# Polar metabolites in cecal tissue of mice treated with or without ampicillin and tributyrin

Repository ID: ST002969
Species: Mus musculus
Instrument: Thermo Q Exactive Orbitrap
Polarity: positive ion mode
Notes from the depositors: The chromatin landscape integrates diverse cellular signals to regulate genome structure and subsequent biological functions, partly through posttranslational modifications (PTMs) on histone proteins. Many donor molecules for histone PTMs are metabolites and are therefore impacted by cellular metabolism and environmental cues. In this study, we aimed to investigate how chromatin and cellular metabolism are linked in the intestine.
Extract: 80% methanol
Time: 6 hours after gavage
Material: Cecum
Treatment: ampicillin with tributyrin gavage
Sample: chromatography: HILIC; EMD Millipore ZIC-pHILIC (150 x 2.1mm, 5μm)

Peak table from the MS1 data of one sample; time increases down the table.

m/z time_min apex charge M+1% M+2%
208.064 10.86 1.9e5 - - -
192.123 10.86 1.5e5 - - -
125.071 10.86 1.4e5 - - -
175.058 10.86 1.2e5 - - -
221.092 10.86 1.2e5 - - -
196.060 10.86 1.1e5 - - -
170.117 10.86 1.1e5 - - -
83.085 10.86 9.7e4 - - -
262.091 10.86 8.2e4 - - -
451.122 10.87 7.8e4 1 16 -
151.035 10.90 1.1e5 - - -
668.320 10.90 1.1e5 1 36 -
83.060 10.93 2.8e5 - - -
94.065 10.93 2.6e5 - - -
158.081 10.93 1.9e5 - - -
149.074 10.93 1.7e5 - - -
176.165 10.93 1.3e5 - - -
519.114 10.93 2.0e5 1 26 6
271.140 10.96 6.3e5 - - -
135.102 10.96 3.6e5 - - -
242.115 10.96 3.3e5 - - -
55.054 10.96 1.9e5 - - -
334.663 10.96 1.7e5 - - -
327.158 10.99 7.0e5 - - -
101.107 10.99 7.0e5 - - -
126.091 10.99 6.1e5 - - -
159.113 10.99 5.4e5 - - -
330.060 10.99 5.3e5 - - -
194.129 10.99 4.2e5 - - -
119.083 10.99 4.0e5 - - -
121.087 10.99 3.4e5 - - -
231.170 10.99 2.6e5 - - -
148.114 11.15 2.7e5 - - -
73.084 11.18 4.8e5 - - -
265.112 11.21 7.6e5 - - -
121.081 11.21 5.6e5 - - -
231.170 11.25 5.3e5 - - -
101.107 11.25 5.2e5 - - -
61.078 11.25 5.2e5 - - -
271.140 11.25 2.3e5 - - -
217.155 11.25 1.9e5 - - -
288.203 11.28 2.6e5 - - -
589.173 11.28 3.8e5 1 24 -
605.147 11.28 1.7e5 1 26 8
306.081 11.31 9.0e5 - - -
87.092 11.31 7.5e5 - - -
102.102 11.31 5.6e5 - - -
139.119 11.31 1.9e5 - - -
517.169 11.32 1.2e5 1 22 -
810.428 11.32 1.1e5 1 45 -
567.191 11.32 1.1e5 1 25 5
483.218 11.32 9.6e4 1 20 -
186.087 11.34 9.1e5 - - -
73.076 11.34 7.7e5 - - -
213.123 11.34 4.8e5 - - -
99.091 11.34 3.8e5 - - -
128.118 11.34 3.1e5 - - -
119.016 11.34 3.0e5 - - -
226.155 11.34 2.9e5 - - -
116.107 11.34 2.2e5 - - -
173.140 11.34 2.1e5 - - -
159.113 11.34 2.0e5 - - -
208.048 11.34 1.8e5 - - -
150.112 11.34 1.6e5 - - -
144.102 11.34 1.5e5 - - -
120.065 11.34 1.4e5 - - -
127.123 11.34 1.3e5 - - -
259.069 11.34 1.3e5 - - -
251.054 11.34 1.3e5 - - -
156.065 11.34 1.0e5 - - -
294.100 11.34 1.0e5 - - -
144.048 11.34 1.0e5 - - -
209.069 11.34 9.8e4 - - -
196.144 11.34 9.7e4 - - -
199.143 11.34 8.5e4 - - -
294.155 11.34 8.0e4 - - -
488.178 11.35 2.3e5 1 19 3
476.229 11.35 1.3e5 1 19 -
312.111 11.37 1.0e6 1 14 -
134.117 11.37 7.7e5 - - -
150.058 11.37 7.5e5 - - -
88.087 11.37 5.7e5 - - -
192.074 11.37 4.9e5 - - -
204.087 11.37 3.8e5 - - -
175.108 11.37 3.1e5 - - -
244.079 11.37 2.7e5 - - -
305.134 11.37 2.5e5 - - -
149.082 11.37 2.1e5 - - -
243.095 11.37 2.0e5 - - -
180.123 11.37 1.9e5 - - -
64.016 11.37 1.7e5 - - -
260.197 11.37 1.6e5 - - -
95.060 11.37 1.6e5 - - -
117.102 11.37 1.5e5 - - -
115.086 11.37 1.4e5 - - -
161.092 11.37 1.4e5 - - -
171.090 11.37 1.3e5 - - -
222.097 11.37 1.3e5 - - -
305.084 11.37 1.1e5 - - -
205.118 11.37 1.1e5 - - -
115.123 11.37 9.7e4 - - -
195.123 11.37 7.9e4 - - -
531.293 11.38 2.4e5 2 53 -
538.205 11.38 1.0e5 1 22 -
73.065 11.41 7.7e5 - - -
124.087 11.41 6.4e5 - - -
293.063 11.41 5.3e5 - - -
194.084 11.41 4.7e5 - - -
239.139 11.41 4.1e5 - - -
327.116 11.41 3.5e5 - - -
172.133 11.41 3.2e5 - - -
146.980 11.41 2.5e5 - - -
163.133 11.41 2.1e5 - - -
188.103 11.41 1.9e5 - - -
131.118 11.41 1.9e5 - - -
301.179 11.41 1.8e5 - - -
297.144 11.41 1.8e5 - - -
276.196 11.41 1.7e5 - - -
252.049 11.41 1.6e5 - - -
343.090 11.41 1.5e5 - - -
99.055 11.41 1.3e5 - - -
242.115 11.41 1.3e5 - - -
170.128 11.41 1.2e5 - - -
186.076 11.41 1.2e5 - - -
328.186 11.41 1.1e5 - - -
144.065 11.41 1.0e5 - - -
156.113 11.41 9.8e4 - - -
126.055 11.41 9.3e4 - - -
89.071 11.41 7.9e4 - - -
219.097 11.44 4.1e5 - - -
85.076 11.44 3.2e5 - - -
128.070 11.44 2.1e5 - - -
205.082 11.44 1.4e5 - - -
111.055 11.44 1.4e5 - - -
91.088 11.44 1.4e5 - - -
140.082 11.44 1.1e5 - - -
230.113 11.44 1.1e5 - - -
167.013 11.44 1.1e5 - - -
92.110 11.44 9.6e4 - - -
254.161 11.47 1.0e6 - - -
212.139 11.47 6.6e5 - - -
194.118 11.47 2.7e5 - - -
160.097 11.47 2.6e5 - - -
125.071 11.47 2.3e5 - - -
224.113 11.47 1.9e5 - - -
234.097 11.47 1.4e5 - - -
84.044 11.47 1.1e5 - - -
251.139 11.47 9.9e4 - - -
90.055 11.50 7.1e5 - - -
217.118 11.50 3.5e5 - - -
121.076 11.50 3.4e5 - - -
103.086 11.50 2.1e5 - - -
160.108 11.50 2.1e5 - - -
164.074 11.50 1.8e5 - - -
203.053 11.50 1.8e5 - - -
281.143 11.50 1.7e5 - - -
136.087 11.50 1.0e5 - - -
475.132 11.51 1.3e5 1 23 9
102.091 11.53 4.8e5 - - -
162.045 11.57 4.5e5 - - -
130.097 11.57 3.2e5 - - -
85.028 11.57 3.1e5 - - -
55.054 11.57 2.8e5 - - -
148.043 11.57 2.6e5 - - -
76.076 11.57 1.1e5 - - -
103.039 11.60 5.1e5 - - -
202.180 11.60 2.9e5 - - -
101.060 11.60 1.6e5 - - -
178.107 11.60 1.4e5 - - -
78.955 11.60 9.9e4 - - -
141.066 11.63 2.3e5 - - -
59.068 11.63 1.3e5 - - -
166.086 11.66 3.3e5 - - -
110.008 11.66 8.6e4 - - -
88.087 11.69 1.8e5 - - -
60.056 11.69 1.4e5 - - -
89.071 11.73 2.3e5 - - -
268.104 11.76 3.7e5 - - -
262.128 11.76 3.2e5 - - -
167.013 11.76 3.1e5 - - -
192.062 11.76 2.1e5 - - -
211.105 11.76 1.9e5 - - -
144.065 11.76 1.6e5 - - -
153.033 11.76 1.6e5 - - -
84.081 11.76 1.3e5 - - -
126.091 11.76 1.1e5 - - -
84.044 11.76 1.1e5 - - -
188.128 11.76 9.6e4 - - -
166.046 11.76 9.1e4 - - -
195.123 11.76 8.6e4 - - -
74.096 11.79 4.5e5 - - -
333.169 11.79 4.5e5 - - -
144.102 11.79 2.7e5 - - -
56.050 11.79 2.1e5 - - -
161.092 11.79 2.1e5 - - -
151.061 11.79 1.6e5 - - -
123.078 11.79 1.4e5 - - -
145.097 11.79 1.1e5 - - -
133.105 11.79 9.7e4 - - -
57.034 11.79 9.2e4 - - -
